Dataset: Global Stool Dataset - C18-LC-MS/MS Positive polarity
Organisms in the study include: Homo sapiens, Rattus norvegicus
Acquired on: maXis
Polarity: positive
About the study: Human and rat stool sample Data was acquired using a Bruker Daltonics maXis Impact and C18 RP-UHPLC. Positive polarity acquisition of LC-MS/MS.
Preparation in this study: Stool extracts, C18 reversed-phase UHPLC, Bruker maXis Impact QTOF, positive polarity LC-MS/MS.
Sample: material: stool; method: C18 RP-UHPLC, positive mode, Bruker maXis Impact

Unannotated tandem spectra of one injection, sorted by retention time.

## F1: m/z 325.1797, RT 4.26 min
136.0774 <504>
137.0801 <51>
164.0723 <1000>
165.0749 <86>
182.0824 <178>

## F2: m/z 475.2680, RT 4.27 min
120.0824 <1000>
125.0702 <403>
126.0911 <178>
129.1053 <229>
132.0799 <173>
136.0764 <396>
166.0885 <223>
180.1023 <550>
183.1110 <218>
183.1491 <174>
187.1444 <424>
188.0737 <236>
201.0606 <187>
201.1247 <180>
204.1041 <248>
210.1241 <186>
215.1398 <762>
219.1523 <262>
228.0993 <315>
228.1327 <216>
229.1570 <515>
231.1198 <190>
233.1667 <263>
255.1117 <221>
263.1436 <192>
266.1285 <248>
267.1584 <261>
293.1846 <225>
329.1565 <200>
348.1583 <194>
368.2607 <325>
414.2505 <205>
457.2534 <195>
473.1785 <183>
473.2487 <198>
475.2669 <900>

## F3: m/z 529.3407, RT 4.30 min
120.0803 <156>
130.0722 <123>
136.0784 <312>
143.1181 <653>
155.0727 <120>
157.0986 <188>
159.0865 <134>
165.0595 <111>
171.1142 <1000>
173.1306 <164>
178.0887 <118>
178.1267 <141>
180.1044 <228>
182.0816 <130>
183.1484 <121>
187.1115 <164>
189.1246 <330>
195.1091 <117>
207.1147 <127>
224.1334 <107>
225.1266 <108>
227.1128 <111>
228.1423 <188>
229.1543 <184>
242.1529 <498>
243.1527 <189>
267.0967 <107>
286.1423 <163>
297.0774 <134>
313.1636 <140>
313.2283 <169>
319.1185 <191>
341.2257 <145>
367.1232 <117>
527.2421 <112>
527.2750 <124>

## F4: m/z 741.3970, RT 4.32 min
109.0246 <48>
116.0723 <48>
128.0724 <46>
129.1014 <77>
136.0766 <64>
154.0880 <48>
168.1020 <48>
180.1037 <90>
181.0518 <60>
187.1084 <59>
189.0831 <46>
203.0880 <45>
215.1394 <50>
228.1371 <54>
234.1166 <44>
258.1359 <44>
263.1013 <65>
270.1432 <50>
289.1147 <49>
294.1342 <44>
312.1302 <49>
326.1638 <66>
327.1275 <44>
336.1205 <48>
351.1763 <55>
353.1775 <45>
381.1230 <46>
397.1805 <117>
398.1867 <134>
403.1887 <46>
432.2083 <47>
490.2081 <48>
513.2650 <44>
546.2325 <52>
738.2429 <68>
741.3983 <1000>

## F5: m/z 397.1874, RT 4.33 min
91.0563 <55>
117.0718 <153>
118.0681 <412>
119.0704 <45>
130.0671 <109>
131.0749 <129>
132.0815 <46>
144.0830 <207>
146.0984 <147>
162.0937 <90>
164.0735 <459>
165.0759 <43>
190.0913 <1000>
191.0925 <250>
235.1108 <63>
351.1792 <928>
352.1800 <570>
353.1811 <75>
397.1832 <177>

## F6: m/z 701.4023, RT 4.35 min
120.0817 <122>
136.0792 <87>
154.0496 <74>
164.0766 <62>
165.0800 <84>
180.0410 <61>
180.1024 <114>
182.0827 <65>
190.0874 <103>
205.0997 <133>
213.1486 <63>
215.1446 <71>
216.1097 <79>
229.1538 <70>
235.1122 <61>
268.1264 <64>
269.1317 <67>
272.1342 <79>
290.1016 <72>
293.1886 <79>
340.1876 <70>
342.1617 <62>
351.1767 <774>
352.1782 <119>
353.1035 <82>
359.1161 <67>
377.1653 <67>
387.0863 <106>
397.1817 <1000>
398.1849 <289>
442.1209 <65>
619.2156 <66>
698.2543 <61>
698.3358 <65>
699.3808 <69>
701.4012 <973>

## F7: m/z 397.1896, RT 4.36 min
91.0565 <60>
117.0719 <193>
118.0682 <407>
119.0703 <51>
130.0672 <124>
131.0748 <142>
132.0817 <52>
144.0830 <196>
146.0985 <169>
162.0936 <97>
164.0734 <505>
165.0759 <45>
190.0913 <1000>
191.0922 <289>
235.1105 <70>
247.1107 <45>
351.1795 <982>
351.7928 <42>
352.1799 <668>
353.1814 <85>

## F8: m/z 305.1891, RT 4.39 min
120.0821 <120>
121.0897 <90>
138.0924 <150>
162.0932 <46>
180.1038 <1000>
181.1075 <134>

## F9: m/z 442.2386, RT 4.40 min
120.0831 <51>
136.0759 <90>
138.0555 <45>
152.0714 <46>
166.0903 <75>
171.1528 <63>
180.1035 <183>
185.1645 <94>
207.1156 <41>
213.1605 <55>
226.1114 <64>
227.1191 <43>
240.1271 <93>
281.1317 <108>
282.1361 <42>
299.1426 <1000>
300.1456 <161>
301.1527 <100>
316.1439 <53>
317.1532 <756>
318.1598 <127>
319.1565 <40>
424.2085 <43>
440.2148 <44>

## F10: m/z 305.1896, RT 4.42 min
120.0823 <105>
121.0896 <106>
138.0926 <131>
162.0925 <46>
180.1036 <1000>
181.1063 <98>

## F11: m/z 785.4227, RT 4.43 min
136.0807 <124>
139.0310 <112>
168.1059 <110>
173.0864 <104>
180.1047 <505>
181.0556 <97>
182.0897 <113>
188.0687 <143>
190.0960 <122>
195.0702 <112>
209.1027 <126>
215.1437 <102>
228.1407 <119>
238.1159 <109>
244.1012 <98>
258.1147 <98>
261.1307 <104>
300.1534 <118>
305.1847 <184>
306.1591 <98>
306.1909 <102>
351.1755 <133>
375.1290 <125>
397.1801 <259>
399.1902 <103>
411.1602 <101>
416.2059 <105>
442.2335 <110>
481.1522 <110>
500.1792 <101>
528.2872 <104>
567.1707 <97>
632.3036 <136>
643.2468 <103>
783.3313 <249>
785.4223 <1000>

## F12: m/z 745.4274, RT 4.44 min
129.1016 <41>
147.0773 <42>
155.0736 <97>
165.0567 <36>
166.0864 <38>
173.0840 <47>
180.1035 <176>
182.0849 <45>
191.0918 <37>
199.1801 <40>
201.1203 <35>
205.0971 <35>
215.1501 <38>
227.1783 <77>
242.1488 <37>
245.1154 <37>
249.1501 <50>
260.1070 <39>
263.1460 <48>
266.1207 <35>
277.1557 <42>
305.1917 <71>
338.1254 <36>
345.2150 <63>
369.2274 <42>
390.2410 <78>
391.2306 <46>
397.1766 <43>
439.2033 <46>
455.1709 <35>
489.3154 <39>
680.3422 <37>
742.2532 <42>
743.3018 <49>
743.3535 <39>
745.4279 <1000>

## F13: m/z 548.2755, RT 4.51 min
116.0731 <225>
120.0819 <178>
129.0675 <365>
129.1043 <205>
139.0472 <163>
150.0913 <164>
156.0810 <254>
159.0914 <195>
163.1006 <181>
168.0834 <170>
168.1032 <185>
180.1015 <1000>
181.1049 <236>
182.0808 <192>
183.1204 <166>
185.1305 <207>
196.1066 <258>
220.0977 <617>
221.0987 <272>
233.1273 <167>
239.0648 <180>
244.0922 <396>
245.1079 <455>
256.1319 <215>
258.1595 <234>
267.1360 <191>
281.1296 <212>
290.1512 <173>
295.1307 <353>
305.1866 <190>
307.1349 <170>
333.1630 <232>
345.1849 <296>
347.1904 <182>
361.1754 <167>
548.2803 <627>

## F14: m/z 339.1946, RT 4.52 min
136.0769 <543>
137.0797 <46>
164.0722 <1000>
165.0746 <99>
182.0824 <197>

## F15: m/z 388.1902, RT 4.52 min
103.0552 <86>
112.0878 <160>
120.0836 <88>
133.0660 <359>
135.0817 <89>
139.0400 <75>
140.1087 <69>
147.0934 <78>
161.0654 <74>
168.0823 <84>
173.0984 <74>
175.1245 <268>
176.1273 <102>
178.0875 <88>
180.1030 <268>
181.0862 <97>
190.0850 <83>
191.0718 <1000>
192.0735 <93>
194.0761 <88>
205.0511 <189>
215.0836 <76>
216.1660 <71>
230.1376 <89>
233.0912 <95>
258.1126 <69>
283.1026 <80>
344.2246 <164>
345.2434 <72>
353.1550 <102>
368.2022 <132>
369.2130 <70>
370.2662 <73>
371.1601 <123>
386.1252 <77>
388.1886 <539>

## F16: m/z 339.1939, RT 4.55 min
136.0767 <423>
164.0720 <1000>
165.0744 <81>
182.0820 <191>

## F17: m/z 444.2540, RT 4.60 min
126.0924 <42>
134.0611 <68>
150.0557 <106>
152.0717 <235>
154.0872 <76>
166.0877 <80>
168.1032 <123>
227.1194 <82>
228.1262 <57>
229.1351 <126>
241.1346 <64>
283.1466 <102>
299.1407 <66>
301.1574 <1000>
302.1599 <208>
317.1518 <117>
319.1667 <41>
426.2417 <56>
444.2531 <205>

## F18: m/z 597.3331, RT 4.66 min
126.0920 <56>
164.0716 <76>
166.0866 <145>
180.1037 <232>
181.1097 <45>
182.0828 <79>
290.1411 <43>
291.1367 <40>
292.0971 <60>
305.1860 <88>
327.1707 <43>
344.1732 <54>
345.1834 <706>
346.1847 <135>
347.1918 <41>
470.2677 <520>
471.2721 <214>
472.2490 <902>
473.2501 <237>
474.2518 <43>
595.2722 <37>
597.3340 <1000>

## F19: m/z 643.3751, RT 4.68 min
138.0923 <99>
166.0874 <233>
167.0920 <46>
168.1018 <123>
180.1030 <711>
181.1062 <77>
245.1666 <176>
305.1881 <1000>
306.1911 <199>

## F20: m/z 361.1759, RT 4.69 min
120.0800 <282>
123.0444 <225>
126.0948 <219>
130.0659 <353>
144.0772 <231>
145.0734 <227>
157.1374 <217>
168.0737 <296>
169.1042 <225>
172.0793 <235>
173.0731 <239>
173.1303 <227>
180.1039 <1000>
184.0439 <229>
192.1014 <241>
196.0885 <239>
200.1048 <339>
203.1012 <221>
204.0662 <639>
204.1002 <215>
206.0422 <221>
209.0973 <233>
211.0748 <349>
216.1169 <375>
220.1313 <272>
221.0924 <227>
223.1054 <278>
234.1185 <229>
241.0852 <264>
243.1101 <312>
256.1400 <300>
260.1320 <235>
265.0930 <215>
295.0731 <227>
295.1493 <278>
313.0960 <229>

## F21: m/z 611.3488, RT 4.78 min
126.0923 <45>
166.0865 <82>
180.1030 <131>
343.1680 <514>
344.1756 <548>
345.1832 <1000>
346.1868 <182>
466.2358 <103>
468.2511 <86>
469.2580 <70>
470.2687 <648>
471.2728 <200>
472.2756 <46>
484.2479 <58>
485.2511 <43>
486.2651 <595>
487.2678 <143>
591.3216 <97>
609.3350 <278>
611.3484 <808>

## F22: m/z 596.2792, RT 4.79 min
180.1026 <180>
214.0647 <42>
274.0864 <54>
292.0985 <1000>
293.1014 <213>
294.0970 <70>
345.1848 <101>
346.1868 <46>
470.2713 <67>
472.2477 <155>
473.2509 <48>

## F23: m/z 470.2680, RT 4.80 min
168.0773 <53>
180.1040 <146>
182.0930 <80>
301.1659 <75>
303.1752 <57>
329.1643 <79>
345.1834 <192>
346.1842 <50>
347.1741 <1000>
348.1758 <145>

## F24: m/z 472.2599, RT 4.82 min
168.0781 <57>
180.1018 <81>
182.0926 <70>
301.1686 <78>
303.1757 <56>
329.1635 <44>
347.1742 <1000>
348.1772 <214>
430.2160 <42>
472.2582 <157>

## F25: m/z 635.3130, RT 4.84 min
180.1032 <102>
343.1681 <1000>
344.1732 <259>
345.1736 <55>
466.2358 <63>
467.2451 <74>
510.2289 <64>
633.3412 <73>
635.3143 <145>

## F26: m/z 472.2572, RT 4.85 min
108.0799 <106>
146.0986 <74>
150.0569 <147>
152.0752 <88>
162.0908 <73>
164.0810 <390>
166.0869 <110>
168.0773 <120>
168.1028 <161>
170.0923 <171>
180.1018 <430>
181.1047 <82>
182.0927 <824>
183.0962 <113>
209.1011 <88>
239.1331 <82>
256.1158 <78>
257.1042 <72>
258.0836 <75>
259.1476 <77>
267.1144 <103>
293.1863 <71>
302.1605 <76>
303.1787 <117>
304.1694 <68>
305.1867 <70>
309.0949 <84>
345.1796 <238>
347.1739 <1000>
348.1755 <312>
349.1833 <101>
365.1465 <75>
454.2017 <82>
469.2681 <73>
470.2805 <88>
472.2540 <178>

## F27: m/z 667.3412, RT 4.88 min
129.0989 <193>
166.0853 <216>
168.1046 <191>
180.1034 <772>
181.0437 <173>
181.1063 <242>
203.0623 <130>
210.1144 <210>
228.0923 <143>
235.1004 <164>
263.1393 <222>
303.1333 <190>
305.1897 <312>
315.1346 <149>
343.1320 <145>
344.1794 <307>
345.1487 <185>
345.1539 <142>
373.1777 <180>
377.1266 <135>
393.2187 <155>
421.2510 <151>
439.2096 <190>
466.2362 <1000>
467.2446 <992>
468.2474 <289>
499.2728 <362>
508.2041 <149>
510.2224 <296>
635.3139 <440>
636.3168 <355>
652.3117 <176>
664.2586 <135>
665.2432 <135>
665.3099 <139>
667.3428 <180>

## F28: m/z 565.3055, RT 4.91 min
120.0835 <63>
126.0923 <111>
130.0668 <82>
138.0946 <63>
166.0863 <127>
180.1022 <631>
199.1240 <70>
206.0791 <65>
215.1363 <84>
216.0858 <106>
227.1549 <90>
228.1616 <62>
229.1584 <75>
244.0762 <68>
259.1471 <69>
262.0873 <1000>
263.0922 <175>
271.1442 <590>
272.1528 <998>
273.1575 <142>
275.1035 <72>
344.1786 <127>
345.1822 <527>
364.1142 <67>
373.1524 <70>
396.2152 <75>
397.2378 <205>
398.2451 <77>
439.1868 <127>
440.2166 <98>
441.2166 <76>
442.2356 <470>
443.2392 <85>
470.2667 <192>
563.2830 <72>
565.3044 <416>

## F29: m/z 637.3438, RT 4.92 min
271.1501 <47>
343.1748 <802>
344.1839 <1000>
345.1848 <536>
346.1866 <55>
468.2602 <51>
469.2689 <448>
470.2719 <117>
512.2512 <277>
513.2539 <91>
637.3404 <531>

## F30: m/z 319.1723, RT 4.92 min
108.0472 <158>
110.0632 <86>
124.0776 <236>
126.0933 <347>
136.0786 <378>
152.0724 <78>
164.0733 <276>
166.0902 <112>
168.0674 <119>
169.0751 <228>
170.0857 <89>
180.1060 <237>
194.1215 <108>
197.1096 <119>
198.1182 <218>
199.1230 <82>
210.1225 <82>
211.1261 <529>
212.1333 <201>
222.1308 <86>
224.1351 <109>
225.1428 <313>
226.1481 <169>
239.1585 <92>
255.1208 <86>
256.1245 <103>
269.1351 <368>
270.1418 <328>
271.1486 <545>
272.1530 <177>
283.1505 <281>
284.1568 <515>
285.1650 <1000>
286.1665 <202>
299.1823 <423>
300.1840 <80>

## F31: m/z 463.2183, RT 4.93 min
120.0842 <90>
126.0948 <69>
150.0579 <78>
157.1361 <59>
160.0806 <63>
166.0900 <50>
168.1077 <40>
180.1047 <197>
181.1064 <74>
192.1080 <42>
202.0892 <51>
204.0649 <40>
220.1013 <69>
230.0882 <52>
246.0813 <348>
246.1178 <57>
247.0867 <62>
248.0953 <55>
250.1169 <41>
260.0983 <78>
264.0915 <537>
265.0948 <64>
274.1132 <60>
278.1087 <100>
290.1061 <61>
320.1182 <154>
321.1224 <50>
338.1310 <1000>
339.1339 <268>
344.1835 <45>
416.2894 <51>

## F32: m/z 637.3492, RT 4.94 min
343.1786 <420>
344.1869 <1000>
345.1889 <238>
469.2744 <163>
470.2778 <61>
512.2584 <125>
513.2620 <43>
637.3481 <379>

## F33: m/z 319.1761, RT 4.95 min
120.0851 <237>
122.0713 <208>
123.0497 <740>
126.0963 <382>
134.0746 <239>
134.1013 <653>
136.0802 <573>
137.0579 <387>
150.0602 <199>
150.0975 <250>
152.0741 <295>
162.0961 <228>
166.0908 <468>
176.1097 <239>
180.1076 <353>
189.0970 <318>
194.1245 <805>
195.1288 <244>
199.0945 <255>
209.1180 <206>
211.1311 <427>
222.1332 <248>
225.1437 <217>
255.1267 <279>
256.1285 <208>
269.1384 <627>
270.1430 <517>
271.1516 <895>
272.1625 <253>
273.1599 <215>
282.1544 <204>
283.1500 <311>
284.1605 <403>
285.1697 <1000>
286.1707 <231>
299.1851 <649>

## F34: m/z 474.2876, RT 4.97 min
136.0914 <167>
170.0980 <53>
180.1072 <48>
182.0986 <1000>
183.1009 <95>
474.2878 <115>

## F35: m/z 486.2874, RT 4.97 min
182.0978 <61>
196.1144 <115>
343.1868 <89>
345.1566 <64>
359.2071 <55>
361.1987 <1000>
362.2019 <209>
486.2881 <269>

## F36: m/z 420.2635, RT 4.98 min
107.0519 <48>
108.0845 <54>
120.0843 <45>
126.0953 <81>
128.0740 <45>
162.1345 <73>
168.1064 <161>
174.1329 <458>
175.1351 <60>
180.1073 <154>
188.1139 <44>
206.1243 <78>
211.1523 <42>
216.1440 <122>
229.1605 <47>
234.1560 <1000>
235.1579 <135>
250.1121 <51>
251.1801 <50>
253.1405 <68>
258.1179 <44>
260.1365 <64>
276.1364 <47>
276.1804 <41>
293.1941 <78>
295.1687 <107>
299.2197 <50>
359.2451 <81>
420.2581 <69>

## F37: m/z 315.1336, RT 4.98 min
105.0736 <321>
107.0527 <217>
108.0838 <89>
115.0570 <80>
119.0541 <104>
120.0866 <105>
123.0479 <398>
124.0502 <84>
130.0713 <87>
133.0685 <1000>
134.0730 <125>
134.1020 <97>
145.0682 <495>
145.1080 <83>
163.0448 <93>
165.0599 <149>
175.0814 <79>
179.0915 <146>
184.0971 <86>
203.0706 <74>
214.0714 <77>
224.1162 <82>
225.0984 <99>
237.0986 <140>
251.1019 <92>
251.1071 <155>
256.0765 <86>
258.1507 <75>
260.1154 <89>
264.0867 <116>
267.1092 <101>
277.0977 <82>
279.1095 <161>
295.0978 <77>
295.1318 <95>
297.1303 <91>

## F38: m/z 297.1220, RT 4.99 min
109.1015 <123>
119.0520 <185>
120.0840 <151>
133.1055 <154>
135.0866 <147>
139.0448 <119>
159.0871 <139>
160.0398 <111>
161.0670 <154>
164.0757 <132>
165.0052 <125>
165.0585 <146>
175.0792 <229>
177.0959 <204>
179.0759 <974>
180.0018 <146>
180.0799 <142>
183.0187 <166>
193.0919 <115>
195.1045 <132>
195.1322 <138>
198.0174 <111>
199.1034 <109>
203.0726 <114>
207.9983 <297>
212.1133 <105>
221.0867 <1000>
225.0999 <109>
226.0067 <170>
237.1187 <120>
238.0118 <634>
239.1003 <467>
244.1495 <158>
254.1186 <114>
256.0207 <178>
263.1047 <144>

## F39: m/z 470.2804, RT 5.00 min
126.0954 <51>
156.0814 <55>
166.0908 <214>
178.0906 <41>
180.1072 <96>
182.0984 <118>
199.1857 <52>
285.1678 <77>
344.1835 <78>
345.1920 <1000>
346.1949 <220>
470.2796 <444>

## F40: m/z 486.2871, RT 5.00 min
110.0739 <43>
126.0942 <51>
156.0808 <51>
166.0924 <90>
178.0995 <74>
180.1070 <226>
193.1038 <179>
196.1136 <289>
197.1175 <55>
343.1853 <64>
345.1538 <91>
349.1528 <50>
359.2079 <1000>
360.2097 <296>
361.1994 <632>
362.1992 <111>
484.2990 <267>
486.2892 <220>
